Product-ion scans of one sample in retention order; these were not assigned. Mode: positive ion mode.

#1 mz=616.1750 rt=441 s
mz = 616.175,557.160,331.946,333.139,393.973,387.091,173.055,252.949,153.124,257.142,498.094,305.893,267.177,540.007,454.897,279.048,351.956,538.013,541.264,339.181,452.019,133.086
Int. = 100,24,15,12,12,11,11,11,11,11,10,10,10,10,10,10,10,10,10,9,9,9

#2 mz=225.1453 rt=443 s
mz = 149.023,150.026,121.031,118.919,137.955,102.089,123.033,94.947,162.137,107.090,113.963,153.070,176.986,210.086,144.969,149.122,141.919,99.918,208.054,181.034,204.893,118.943
Int. = 100,27,22,17,11,10,10,10,10,9,9,9,9,8,7,7,7,6,6,6,6,5

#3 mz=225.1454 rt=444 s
mz = 149.024,113.962,150.026,121.028,153.075,141.966,109.063,108.080,181.095,218.945,119.082,96.974,91.055,180.064,155.083,144.899,202.869,169.874,127.039,191.136,218.049,205.160
Int. = 100,26,26,15,13,11,11,11,11,11,10,9,9,9,8,8,8,8,8,8,8,7

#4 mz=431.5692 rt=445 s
mz = 133.064,128.988,134.070,298.971,225.140,209.122,348.777,105.084,291.109,233.039,183.142,135.084,258.119,169.056,315.161,409.140,134.966,177.076,190.022,351.135,224.001,309.162
Int. = 100,15,15,13,12,11,11,11,11,11,11,10,10,10,10,10,10,10,9,9,9,9

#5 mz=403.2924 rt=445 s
mz = 403.292,323.222,118.969,341.183,115.960,119.953,303.149,270.982,186.162,286.956,97.951,136.918,207.109,234.951,132.949,305.229,390.053,365.219,142.949,203.138,295.204,359.249
Int. = 100,14,12,12,11,11,11,10,10,10,10,10,10,10,9,9,9,9,9,9,9,9

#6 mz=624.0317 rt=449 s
mz = 622.029,540.005,558.014,477.989,475.992,393.970,455.986,415.971,624.032,541.007,413.975,331.953
Int. = 100,12,5,5,4,3,3,2,2,2,2,2

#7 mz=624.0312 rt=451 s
mz = 622.029,540.005,477.988,558.016,393.970,475.990,455.985,624.034,415.971
Int. = 100,14,6,4,4,3,3,3,2

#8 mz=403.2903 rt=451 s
mz = 403.293,115.963,311.949,159.004,159.940,160.922,281.147,233.100,285.950,340.020,237.104,289.832,375.966,273.064,191.956,331.969,333.161,339.087,93.928,116.972,265.924,288.963
Int. = 100,15,10,7,7,7,7,7,7,6,6,6,6,6,6,6,6,6,6,6,6,6

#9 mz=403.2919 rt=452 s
mz = 403.292,251.113,186.960,317.980,369.192,334.236,359.244,198.130,311.950,267.944,149.946,341.237,141.000,287.943,318.987,217.949,161.006,174.084,204.967,223.056,248.981,338.988
Int. = 100,18,16,15,15,14,14,13,13,13,13,12,12,12,12,12,11,11,11,11,11,11

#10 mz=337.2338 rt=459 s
mz = 337.234,331.217,159.114,230.856,180.005,213.053,314.219,168.899,127.036,129.045,311.832,184.025,195.895,177.123,217.076,176.959,187.022,196.173,219.101,265.134,229.114,247.744
Int. = 100,13,11,11,10,10,10,10,9,9,9,9,9,9,9,9,9,9,9,9,9,9

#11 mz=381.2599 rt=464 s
mz = 381.261,171.063,173.077,201.075,215.941,246.920,133.086,289.985,300.149,245.936,169.998,172.000,247.925,307.031,312.176,206.924,217.158,227.111,359.249,140.996,163.027,271.929
Int. = 100,38,22,7,6,6,6,6,6,6,6,6,6,6,6,6,6,6,6,5,5,5

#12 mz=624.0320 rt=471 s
mz = 622.029,540.005,477.988,558.015,393.970,455.985,475.992,624.033,413.976
Int. = 100,11,5,4,3,3,2,2,2

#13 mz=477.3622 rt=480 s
mz = 250.176,251.178,477.362,339.220,415.214,343.684,335.155,337.069,414.780,225.067,121.037,173.997,316.938,276.980,300.866,355.877,135.966,464.251,178.961,240.915,323.219,266.923
Int. = 100,32,23,17,12,12,11,11,11,11,10,10,10,10,9,9,9,9,9,9,9,9

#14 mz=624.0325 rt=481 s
mz = 622.029,540.005,477.988,558.015,393.969,455.986,475.992,624.032,413.976,541.008
Int. = 100,13,5,4,3,3,3,2,2,2

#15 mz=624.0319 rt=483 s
mz = 622.029,540.005,477.988,558.015,393.969,475.992,624.032,455.986,415.971
Int. = 100,11,5,4,3,3,3,2,2

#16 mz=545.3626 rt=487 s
mz = 545.365,226.031,369.979,409.961,133.063,173.008,251.191,428.893,192.889,266.933,358.944,270.904,463.348,179.071,403.203,394.221,485.300,162.051,165.100,343.231,263.005,349.212
Int. = 100,11,11,11,11,10,10,10,9,9,9,9,9,9,9,9,9,9,9,9,9,9

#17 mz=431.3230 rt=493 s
mz = 431.323,195.064,95.088,135.080,389.104,395.260,193.040,370.981,249.895,188.111,140.997,281.881,149.059,181.931,108.086,123.122,227.855,245.739,149.097,237.113,234.884,343.091
Int. = 100,14,13,13,13,12,12,11,11,11,11,10,10,10,10,10,10,10,10,10,10,10

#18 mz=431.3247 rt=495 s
mz = 431.322,133.066,312.172,324.234,177.020,281.131,313.202,314.914,303.039,201.120,311.084,104.953,219.134,210.935,175.975,429.272,191.958,231.890,337.164,171.068,185.135,207.874
Int. = 100,13,9,9,8,8,8,8,8,8,8,7,7,7,7,7,7,7,7,7,7,7

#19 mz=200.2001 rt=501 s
mz = 165.085,156.078,200.197,177.085,189.056,147.077,148.065,138.067,175.145,157.069,170.079,154.082,160.079,139.056,133.102,130.054,155.078,135.082,108.910,129.059,158.073,171.013
Int. = 100,84,59,56,52,49,43,35,28,27,26,24,24,22,22,21,21,21,21,20,20,20

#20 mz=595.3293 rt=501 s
mz = 335.152,353.161,317.141,595.324,336.156,539.267,354.162,318.142,319.139,198.174,355.169,315.186,540.272,245.076,334.806,446.138,297.109,339.042,371.169,305.062,278.135,331.001
Int. = 100,84,59,31,25,13,12,9,9,7,7,7,6,6,6,6,6,6,6,6,6,6

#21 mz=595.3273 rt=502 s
mz = 335.151,353.159,317.140,336.154,595.330,318.143,354.167,539.270,355.172,349.185,351.122,409.079,353.220,63.042,393.097,395.181,396.240,363.022,371.168,250.168,347.179,253.113
Int. = 100,47,41,25,18,13,10,8,6,5,4,4,4,4,3,3,3,3,3,3,3,3

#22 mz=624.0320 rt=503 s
mz = 622.029,540.004,558.016,477.989,455.987,393.969,413.976,475.991,331.952,415.971
Int. = 100,13,4,4,3,3,3,3,2,2

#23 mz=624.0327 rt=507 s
mz = 622.029,540.005,477.988,558.017,393.970,455.988,475.992,413.977
Int. = 100,14,5,4,3,3,2,2

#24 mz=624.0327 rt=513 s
mz = 622.029,540.005,477.988,558.015,393.970,624.032,415.971,475.991,331.953,455.986,541.007,413.974
Int. = 100,13,6,4,4,3,3,3,2,2,2,2

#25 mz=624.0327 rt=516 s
mz = 622.029,540.005,477.989,558.015,475.992,393.970,415.970,455.985,624.033
Int. = 100,12,5,4,3,3,2,2,2

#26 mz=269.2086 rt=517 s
mz = 269.206,121.103,165.125,137.060,158.003,130.978,171.011,231.125,118.990,139.071,107.082,143.089,148.092,100.992,220.873,103.050,182.105,245.067,189.031,184.055,184.957,167.072
Int. = 100,11,10,10,10,10,9,9,9,9,9,9,8,8,8,8,8,8,8,8,8,7

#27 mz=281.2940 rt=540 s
mz = 281.294,149.025,162.885,209.099,197.087,159.019,190.161,98.089,105.069,166.877,152.058,240.092,198.877,125.110,129.065,238.969,123.014,145.045,236.016,114.090,184.068,168.955
Int. = 100,10,6,5,5,5,5,5,5,5,4,4,4,4,4,4,4,4,4,4,4,4

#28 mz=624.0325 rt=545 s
mz = 622.030,540.005,477.989,558.015,393.970,455.987,475.993,624.033,413.974
Int. = 100,11,4,4,3,3,3,2,2

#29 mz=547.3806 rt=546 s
mz = 547.381,374.027,435.148,240.958,545.035,369.146,336.744,480.202,430.764,488.301,130.052,154.115,489.182,179.116,301.136,392.105,351.206,382.914,211.113,165.089,247.078,508.193
Int. = 100,6,5,5,5,5,5,5,5,5,5,5,5,5,5,5,4,4,4,4,4,4

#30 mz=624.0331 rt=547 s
mz = 622.029,540.005,477.988,558.015,393.969,455.987,475.992,415.970,413.976,331.952,541.008,624.032
Int. = 100,13,6,5,4,3,3,3,3,2,2,2

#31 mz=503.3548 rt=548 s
mz = 503.354,163.988,501.374,218.078,261.161,154.932,354.069,184.976,142.014,303.170,339.969,344.156,351.157,351.962,369.788,240.930,289.166,451.288,119.010,206.944,273.110,303.142
Int. = 100,9,8,8,8,7,7,7,7,7,7,7,7,7,7,6,6,6,6,6,6,6

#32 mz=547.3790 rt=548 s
mz = 547.383,313.206,190.148,278.096,293.132,387.099,471.202,241.109,296.120,401.995,528.965,109.026,339.219,121.099,460.161,170.011,323.181,185.162,190.046,343.154,391.004,299.021
Int. = 100,12,9,9,8,8,8,8,8,8,8,8,8,8,8,7,7,7,7,7,7,7

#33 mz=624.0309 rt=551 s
mz = 622.029,540.005,477.987,558.016,393.970,475.992,455.986,331.953,624.031,413.976,415.971,541.008
Int. = 100,12,5,4,3,3,3,2,2,2,2,2

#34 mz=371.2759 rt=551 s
mz = 371.276,111.044,313.941,172.963,297.983,105.071,292.322,246.915,254.098,189.012,136.924,146.981,322.790,353.960,266.722,288.982,332.968,244.924,328.857,195.066,197.112,263.115
Int. = 100,21,14,12,12,12,12,12,12,11,11,11,11,11,11,11,11,10,10,10,10,10

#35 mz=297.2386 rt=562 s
mz = 186.222,158.190,184.202,184.220,275.151,117.960,171.120,282.279,156.199,156.975,172.942,149.010,193.125,227.156,140.059,151.009,177.126,97.988,239.236,248.918,143.082,199.070
Int. = 100,50,23,21,21,20,18,17,17,16,16,16,16,15,15,15,15,14,14,14,14,14

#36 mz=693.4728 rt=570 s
mz = 693.474,301.141,413.043,297.054,299.192,241.003,333.063,340.141,315.069,400.032,649.992,669.372,212.111,131.071,308.907,171.094,354.128,365.990,372.088,467.189,266.768,353.216
Int. = 100,20,7,6,6,6,6,6,5,5,5,5,5,5,5,5,5,5,5,5,5,5

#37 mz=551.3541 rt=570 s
mz = 551.352,301.137,202.057,186.086,370.951,549.127,255.056,286.960,222.121,277.211,187.025,337.109,209.071,265.034,349.037,297.062,302.153,465.228,293.046,119.957,217.058,223.920
Int. = 100,24,10,9,9,8,8,8,8,8,7,7,7,7,7,7,7,7,7,7,7,7

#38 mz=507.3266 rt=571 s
mz = 507.326,301.140,186.088,255.091,406.976,393.066,465.035,236.954,466.196,133.070,154.942,433.847,189.039,125.035,133.975,283.120,357.086,382.121,163.030,156.068,356.095,388.704
Int. = 100,11,11,9,9,8,8,8,8,8,8,8,7,7,7,7,7,7,7,7,7,7

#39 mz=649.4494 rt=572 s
mz = 649.447,301.139,371.160,381.123,580.304,144.092,302.143,358.808,443.163,279.058,372.155,631.542,420.463,575.354,229.044,149.020,313.205,323.190,524.198,566.250,624.279,484.205
Int. = 100,13,13,7,7,6,6,6,6,5,5,5,5,5,5,5,5,5,5,5,5,5

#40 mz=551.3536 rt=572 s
mz = 551.352,301.140,184.073,118.923,315.143,545.332,227.216,393.117,297.058,302.139,196.964,186.925,373.197,215.176,164.082,120.963,367.982,432.112,155.005,351.176,406.864,97.103
Int. = 100,21,17,15,15,13,13,13,12,12,12,12,12,11,11,11,11,11,11,11,11,11

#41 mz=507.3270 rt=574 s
mz = 507.327,335.192,304.903,149.029,224.983,154.945,421.225,215.961,126.070,169.015,443.330,180.972,461.258,301.014,326.156,383.155,422.847,431.181,265.102,381.200,166.915,231.191
Int. = 100,17,12,10,10,10,10,10,10,10,10,9,9,9,9,9,9,9,9,9,9,9

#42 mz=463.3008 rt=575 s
mz = 463.302,272.151,212.124,292.305,175.954,136.142,176.983,434.129,195.973,197.132,162.044,172.000,373.082,111.042,233.066,67.964,292.944,381.115,403.192,436.149,117.069,327.083
Int. = 100,12,10,10,10,9,9,9,9,9,9,9,9,8,8,8,8,8,8,8,8,8

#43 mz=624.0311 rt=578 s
mz = 622.029,540.005,558.014,477.988,393.971,455.987,624.031,415.971,541.006,475.992
Int. = 100,12,5,4,4,3,3,2,2,2

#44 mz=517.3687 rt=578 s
mz = 517.369,301.145,383.177,187.003,361.857,223.041,193.969,124.023,342.230,239.895,228.936,231.143,219.908,152.078,339.222,408.244,186.965,268.169,342.867,377.159,128.982,429.758
Int. = 100,18,9,9,9,8,8,8,8,7,7,7,7,7,7,7,7,7,7,7,7,7

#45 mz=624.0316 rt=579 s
mz = 622.029,540.005,477.988,558.014,393.971,475.993,415.972,455.987,624.032,413.977
Int. = 100,13,5,4,3,3,3,3,2,2

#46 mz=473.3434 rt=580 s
mz = 473.343,173.130,393.118,175.029,377.177,110.106,329.225,398.166,325.284,168.034,160.119,175.145,164.928,313.269,340.152,311.288,178.996,199.132,293.996,152.999,259.103,288.193
Int. = 100,13,11,9,9,8,8,7,6,6,5,5,5,5,5,5,5,5,5,5,5,5

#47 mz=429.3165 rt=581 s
mz = 429.317,132.100,339.220,337.183,375.289,213.070,321.205,340.223,178.061,180.096,161.000,314.300,248.069,377.244,322.218,331.932,355.190,174.094,194.975,202.999,91.052,118.090
Int. = 100,11,4,4,4,3,3,3,3,3,3,3,3,3,2,2,2,2,2,2,2,2

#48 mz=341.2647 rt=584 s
mz = 341.266,339.215,95.016,301.137,133.063,221.074,133.105,109.098,200.008,236.104,122.102,233.962,264.151,331.216,226.106,235.829,244.930,321.210,154.972,271.162,171.078,211.963
Int. = 100,15,11,10,8,8,8,8,8,7,7,7,7,7,7,7,7,7,6,6,6,6

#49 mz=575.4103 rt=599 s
mz = 575.410,327.223,342.981,283.127,344.230,311.256,158.969,355.223,111.091,373.152,268.886,322.251,569.751,193.122,270.946,323.226,467.211,339.225,135.075,210.061,301.144,381.162
Int. = 100,13,9,8,8,8,8,7,7,7,7,7,7,7,7,7,7,7,6,6,6,6

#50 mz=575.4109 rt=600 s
mz = 575.412,194.819,355.225,291.995,294.859,470.366,153.127,349.290,173.023,170.084,244.989,249.151,337.210,195.005,296.000,384.931,417.668,312.098,367.715,322.237,331.215,448.868
Int. = 100,14,13,12,12,11,11,11,10,10,10,10,10,10,10,10,9,9,9,9,9,9

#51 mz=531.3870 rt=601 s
mz = 531.384,248.972,445.044,256.964,208.985,267.193,465.816,529.810,168.997,236.068,173.094,468.333,250.011,329.308,385.286,404.322,471.228,209.934,405.198,442.439,268.986,178.114
Int. = 100,10,10,9,9,8,8,8,8,8,7,7,7,7,7,7,7,7,7,7,7,7

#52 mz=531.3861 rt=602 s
mz = 531.383,281.084,301.129,260.978,349.186,320.270,449.083,315.214,263.118,321.235,376.152,475.813,388.469,158.091,336.857,395.960,247.119,242.243,329.210,334.130,370.048,490.123
Int. = 100,13,12,12,12,12,11,11,11,11,11,11,11,10,10,10,10,10,10,10,9,9

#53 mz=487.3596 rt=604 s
mz = 487.361,274.929,250.914,347.183,165.087,216.175,131.951,202.060,217.079,343.231,419.172,410.488,160.978,247.979,287.866,284.041,189.045,280.215,350.856,365.196,405.794,247.022
Int. = 100,9,7,7,7,7,7,6,6,6,6,6,6,6,6,6,6,6,6,6,6,6

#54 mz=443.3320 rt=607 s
mz = 443.330,159.114,232.026,343.224,359.268,202.977,337.204,142.939,326.741,190.044,304.969,272.910,434.925,174.993,282.907,291.225,433.935,205.981,96.936,266.255,313.198,320.961
Int. = 100,14,10,10,10,10,10,10,10,9,9,9,9,8,8,8,8,8,8,8,8,8

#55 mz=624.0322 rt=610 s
mz = 622.029,540.005,477.988,558.015,475.991,624.033,393.970,541.008
Int. = 100,10,5,4,3,3,3,2

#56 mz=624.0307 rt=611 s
mz = 622.029,540.005,558.015,393.970,477.988,475.992,455.986,624.032,331.953,413.975
Int. = 100,13,5,5,5,3,3,2,2,2

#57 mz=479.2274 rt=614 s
mz = 479.228,325.180,96.089,253.920,129.832,194.986,153.981,145.017,402.765,330.210,246.148,344.145,381.193,164.990,180.999,331.176,383.338,444.382,272.939,278.935,185.991,207.888
Int. = 100,10,9,8,8,8,8,7,7,7,7,7,7,7,7,7,7,7,7,7,6,6

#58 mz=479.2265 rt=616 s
mz = 479.228,352.182,357.146,469.108,303.856,213.965,217.108,255.748,322.140,477.723,225.162,300.883,158.964,254.865,338.819,240.912,473.873,310.310,398.162,376.824,294.999,401.178
Int. = 100,2,2,2,2,2,2,2,2,2,2,2,2,2,2,2,2,2,2,2,1,1

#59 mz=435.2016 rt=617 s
mz = 435.201,112.998,169.027,147.046,133.086,184.951,156.016,207.107,420.419,125.994,429.359,290.926,397.873,355.855,147.066,307.139,169.915,317.852,417.477,417.924,135.119,217.911
Int. = 100,5,5,4,3,3,3,3,3,3,3,3,2,2,2,2,2,2,2,2,2,2

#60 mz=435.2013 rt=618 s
mz = 435.201,113.002,169.027,355.213,219.840,79.933,147.049,172.044,368.764,373.125,428.947,135.080,327.287,372.273,191.064,341.786,413.983,95.047,265.775,274.999,154.011,184.976
Int. = 100,4,2,1,1,1,1,1,1,1,1,1,1,1,1,1,1,1,1,1,1,1

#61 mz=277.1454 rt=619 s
mz = 149.022,121.026,152.947,192.911,183.921,99.990,131.083,243.141,174.935,204.950,216.979,173.047,206.984,150.028,161.133,258.956,52.905,174.900,119.079,156.888,177.012,223.062
Int. = 100,12,12,10,8,8,7,7,7,7,7,7,7,7,7,7,7,7,6,6,6,6

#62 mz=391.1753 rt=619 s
mz = 391.175,149.026,145.017,224.117,157.893,242.924,152.967,229.924,342.974,212.827,160.119,200.977,223.124,265.931,168.953,233.871,362.198,369.753,263.089,271.938,337.806,326.206
Int. = 100,21,12,10,9,8,7,7,7,7,7,7,7,7,7,7,7,7,6,6,6,6

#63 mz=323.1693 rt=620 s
mz = 99.025,145.065,103.019,147.047,139.120,161.008,213.068,186.222,114.081,135.181,211.180,121.099,183.075,231.987,101.041,228.005,117.071,238.887,110.106,151.026,233.184,321.288
Int. = 100,92,76,52,46,42,40,38,37,37,36,36,36,36,34,33,33,33,32,32,32,32

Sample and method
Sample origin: Homo sapiens
Instrument: maXis
Sample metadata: material: gastrointestinal mucosal biopsy or stool; method: aqueous extract, maXis
Project: Human dataset
Repository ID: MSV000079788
